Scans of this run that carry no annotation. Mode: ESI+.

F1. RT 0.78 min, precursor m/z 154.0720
strong (>30%): 154.0734
medium (5-30%): 96.0321 105.0380 117.0908 125.0529 134.0619 136.0895 145.9898 151.0298
weak (<5%): 114.0443 133.0153 149.0106

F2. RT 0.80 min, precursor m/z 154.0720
strong (>30%): 154.0735
medium (5-30%): 87.0276 96.0326 105.0370 125.0538 133.0143 134.0589 136.1028 151.0252
weak (<5%): 114.0410 115.0065 118.0929 133.9749 135.9426 146.9899 152.0247

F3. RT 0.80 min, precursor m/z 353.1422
strong (>30%): 219.0525 237.0639 307.1416
medium (5-30%): 173.0491 191.0574 209.0684 220.0560 238.0689
weak (<5%): 207.0504 239.0614 308.1507 353.1423

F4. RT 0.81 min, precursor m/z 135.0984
strong (>30%): 117.0909
medium (5-30%): 99.0793 113.9628 135.1010

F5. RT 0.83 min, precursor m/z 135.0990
strong (>30%): 117.0888
medium (5-30%): 99.0807 117.0399 118.0942 130.9745

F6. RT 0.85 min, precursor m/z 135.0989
strong (>30%): 117.0900 135.1021
medium (5-30%): 113.9597 114.1310 118.0945

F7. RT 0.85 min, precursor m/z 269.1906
strong (>30%): 117.0906 135.1006
medium (5-30%): 136.1028
weak (<5%): 145.0870 251.1010

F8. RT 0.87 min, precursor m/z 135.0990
strong (>30%): 117.0910
medium (5-30%): 99.0817 118.0974 131.9710

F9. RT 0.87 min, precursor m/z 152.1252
strong (>30%): 117.0900 135.1008
medium (5-30%): 105.0365 152.1259
weak (<5%): 89.0587 133.0182 140.0378

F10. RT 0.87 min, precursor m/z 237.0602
strong (>30%): 219.0541 237.0632
medium (5-30%): 133.0145 173.0462 191.0601 207.0552 209.0699
weak (<5%): 115.0021 115.0815 117.0874 131.0028 149.0152 151.0354 162.0183 171.0285 173.0850 189.0435 192.0719 210.9805 219.1024 220.0535 227.0797 228.2718 228.9218

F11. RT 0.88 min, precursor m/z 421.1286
strong (>30%): 191.0564 209.0683 211.0671 241.0359 259.0457 287.0431 305.0523 307.1402
medium (5-30%): 157.0800 158.0906 171.0313 182.9960 193.0504 217.1190 223.0518 239.0202 260.0475 288.0682 289.0958 307.1125 323.0901 326.1183 331.0938
weak (<5%): 213.0108 267.1060 306.0534 343.1324

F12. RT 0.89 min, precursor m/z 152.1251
strong (>30%): 117.0897 135.1003
medium (5-30%): 136.1023 152.1279
weak (<5%): 96.0323 118.0925 125.0500 133.0152

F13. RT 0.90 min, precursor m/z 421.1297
strong (>30%): 241.0342 287.0401 305.0497
medium (5-30%): 157.0781 158.0912 191.0583 193.0499 194.0550 209.0672 211.0648 229.0798 259.0512 260.0437 306.0549 421.1337
weak (<5%): 173.0456 189.0359 205.8941 217.1022 242.0364 307.1429 407.0607

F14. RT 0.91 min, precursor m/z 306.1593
strong (>30%): 147.0718 175.0694 219.1377
medium (5-30%): 86.0915 132.0995 173.0523 176.0755 177.0729 192.0596 201.1223 211.0695 219.0503 220.1382 229.0731 232.0539 242.1514 247.0872 270.1493 281.9193 287.0402 289.1102

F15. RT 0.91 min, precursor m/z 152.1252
strong (>30%): 117.0904 135.1019
medium (5-30%): 152.1269
weak (<5%): 105.0397

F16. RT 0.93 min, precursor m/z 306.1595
strong (>30%): 175.0719 288.1580
medium (5-30%): 101.0707 132.1029 147.0801 168.9481 173.1221 174.0597 177.0700 207.0487 210.7797 219.1302 222.0723 270.1485 289.1183 289.1467
weak (<5%): 149.0293

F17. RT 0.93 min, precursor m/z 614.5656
strong (>30%): 154.0761 154.9980 156.0676 173.0520 207.0508 242.8518 303.1085 309.0044 314.0940 315.0782 381.3827 454.8899 477.1836 520.4156 547.5257 547.5602 548.0358 550.8809 568.0640
medium (5-30%): 242.0393 245.9288 302.1002 345.0972 370.9907 454.9819 464.1988 467.3086 545.9453 565.9004 593.9561

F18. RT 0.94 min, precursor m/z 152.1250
strong (>30%): 117.0904 135.1006
medium (5-30%): 134.0576 136.1026 152.1271
weak (<5%): 105.0371 114.0428 118.0943 135.1381

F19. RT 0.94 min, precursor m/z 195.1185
strong (>30%): 195.1195
medium (5-30%): 89.0582 116.9666 117.0878 133.0857 135.1011 137.0376 154.0781 175.9919 176.9798 179.0906 193.0670

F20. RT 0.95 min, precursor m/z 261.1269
strong (>30%): 219.0550 261.1277
medium (5-30%): 113.0638 126.0909 151.0224 173.0473 175.0595 191.0159 209.0660 210.0812 215.1371 221.0823 225.0891 237.0616 238.0656 240.9820 242.1550 243.1108
weak (<5%): 192.0545

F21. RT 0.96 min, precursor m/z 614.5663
strong (>30%): 105.0350 154.0708 173.0492 221.0577 238.8926 547.5234 549.0405 562.0069
medium (5-30%): 191.0545 209.0638 249.0108 303.0410 320.9001 358.0526 361.0966 367.9453 374.9896 388.9901 397.9881 406.9798 410.0673 413.2585 437.7363 479.1380 482.9746 517.9218 521.1460 528.9421 548.0422 548.5201 549.9881 557.0468 612.4111
weak (<5%): 555.0023

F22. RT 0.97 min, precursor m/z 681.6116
strong (>30%): 154.0746 547.5322
medium (5-30%): 155.0745 156.0747 307.1443 308.1439 446.2707 452.9538 453.8479 540.8869 548.0338 548.5392 551.9658 555.6566 556.0919 556.5204 614.5783 665.8642 677.9742
weak (<5%): 171.0273 189.0393 191.0526 250.1283 257.9798 431.9471 433.9397 445.0153 456.0326 557.0295 615.8643 680.0681

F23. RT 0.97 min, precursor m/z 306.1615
strong (>30%): 113.0927 147.0729 157.0802 175.0709 209.0662 219.1322 306.1615
medium (5-30%): 132.1176 142.0978 173.1018 174.0227 191.0596 201.1237 217.1157 225.0619 251.0827 287.0018 288.1472 290.1602
weak (<5%): 185.2146

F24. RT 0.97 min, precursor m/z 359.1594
strong (>30%): 157.0837 226.0668
medium (5-30%): 135.0636 157.1151 175.0290 177.0832 195.0553 199.1722 211.0999 213.0620 217.0575 222.7699 223.0408 224.0512 225.0512 225.9917 226.0959 227.0504 241.0481 241.0764 242.0684 246.0605 299.0906 311.1445 312.2129 328.1325 331.2100 347.9860 348.9503
weak (<5%): 229.0071 357.2626

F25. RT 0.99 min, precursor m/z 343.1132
strong (>30%): 173.0467 191.0591 209.0718 227.0322 229.0299 307.1425
medium (5-30%): 189.0490 207.0572 207.1059 208.0701 220.1192 232.1032 235.0337 260.0482 298.9787 307.1734 316.9626 322.0367 326.9800 327.1965
weak (<5%): 203.1621

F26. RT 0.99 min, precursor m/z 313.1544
strong (>30%): 293.1523
medium (5-30%): 119.0034 121.0221 137.0379 151.0931 157.0287 157.0784 169.1338 179.0669 195.0860 197.0793 215.0384 215.1015 235.1203 255.0594 262.1473 294.1522 298.1821 311.1337
weak (<5%): 280.0054 293.2577

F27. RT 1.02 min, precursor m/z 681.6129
strong (>30%): 154.0746 547.5220
medium (5-30%): 96.0292 133.0240 173.0555 189.0415 192.0587 207.0464 301.1111 304.9179 307.1373 343.0094 376.9845 386.9931 387.0452 410.8345 410.9781 441.3636 477.9136 480.9962 530.9044 548.0369 548.5388 548.9630 556.5312 557.0329 614.5669 615.5796
weak (<5%): 171.0368 209.0714 233.9958 319.9238 358.9328 553.0423 565.9741 599.0314

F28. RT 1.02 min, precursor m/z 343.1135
strong (>30%): 209.0223 227.0368 229.0330 307.1441 343.1185
medium (5-30%): 163.0923 191.0591 193.9501 205.0117 207.0530 207.1099 211.0863 226.8125 226.9751 228.0317 245.0478 252.1046 308.1722 327.1941 341.2607
weak (<5%): 306.0005

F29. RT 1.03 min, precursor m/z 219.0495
strong (>30%): 154.0744
medium (5-30%): 173.0513 191.0596 209.0693 219.0526
weak (<5%): 87.0302 105.0382 125.0536 204.0802

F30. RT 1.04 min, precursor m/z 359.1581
strong (>30%): 157.0810 226.0674 241.0591
medium (5-30%): 151.0908 177.0124 184.0722 195.0493 207.0255 211.0502 222.9527 223.0497 224.0568 224.9918 227.0434 227.0760 229.1210 236.1003 241.9117 242.0618 311.1944 312.1427 333.2384 359.1603

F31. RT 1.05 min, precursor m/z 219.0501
strong (>30%): 154.0732 209.0698
medium (5-30%): 149.0123 173.0471 191.0589 207.0527 219.0538
weak (<5%): 96.0294 114.0570 130.9997 142.0623 189.0361 198.9844 204.0861 205.0240

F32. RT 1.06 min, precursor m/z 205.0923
strong (>30%): 188.0697
medium (5-30%): 114.0532 132.0841 146.0598 159.9710 184.8008 186.0763 189.0730 205.0950
weak (<5%): 86.0581 118.0690 120.0818 137.0385 146.0898 147.0686 159.0906 159.1163 162.0580 165.0287 170.0648

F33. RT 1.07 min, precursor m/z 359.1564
strong (>30%): 157.0846 223.0426 226.0663 241.0608
medium (5-30%): 146.0623 177.0406 195.0530 205.0122 205.0396 207.0247 215.0568 224.9913 225.0657 225.1031 226.9993 227.0446 242.0657 243.0103 263.0989 301.1531 312.1361 333.2158 357.2870

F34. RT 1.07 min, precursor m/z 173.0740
strong (>30%): 154.0750 173.0770
medium (5-30%): 96.9914 151.0285 154.9557
weak (<5%): 160.8169

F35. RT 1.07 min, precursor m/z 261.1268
strong (>30%): 261.1297
medium (5-30%): 96.0869 136.9628 173.0496 191.0565 209.0620 225.0602 237.0639 259.1528
weak (<5%): 221.0839 238.0654

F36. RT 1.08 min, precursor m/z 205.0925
strong (>30%): 188.0694
medium (5-30%): 146.0594 170.0586 189.0718
weak (<5%): 86.0599 118.0635 154.0752 159.1067

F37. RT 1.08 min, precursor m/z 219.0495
strong (>30%): 154.0739 209.0681 219.0527
medium (5-30%): 84.0555 130.9987 133.0181 147.0300 149.0031 149.0189 171.0289 189.0410 190.0491 191.0592 201.1475 201.9978 207.0515
weak (<5%): 185.0129

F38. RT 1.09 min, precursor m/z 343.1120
strong (>30%): 157.0809 227.0350 247.0814 307.1417 327.1975 343.1162
medium (5-30%): 133.0820 147.0912 169.0643 191.0571 209.0211 211.0647 228.0776 229.0756 241.1545 249.1013 250.0568 252.0056 254.1361 292.8533 303.0099 303.1035 307.0837 307.1049 308.1504 325.1716
weak (<5%): 308.8354

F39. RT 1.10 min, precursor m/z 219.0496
strong (>30%): 219.0535
medium (5-30%): 90.9742 114.0554 133.0178 133.0455 151.0275 158.0786 173.0468 174.1064 184.9607 186.0742 189.0811 190.9494 191.0551 191.0718 204.0844 209.0534 209.0731
weak (<5%): 215.0222

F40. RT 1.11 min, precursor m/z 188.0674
strong (>30%): 146.0616 152.9668 172.9689
medium (5-30%): 170.9648

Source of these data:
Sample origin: Homo sapiens
MS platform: maXis
Preparation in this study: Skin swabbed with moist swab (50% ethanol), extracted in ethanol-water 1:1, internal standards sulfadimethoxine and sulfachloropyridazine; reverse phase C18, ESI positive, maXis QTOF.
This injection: extract: ethanol-water 1:1; method: C18 reverse phase, ESI positive, maXis; clinical group: healthy; material: facial skin swab
Study: Shiseido skin samples
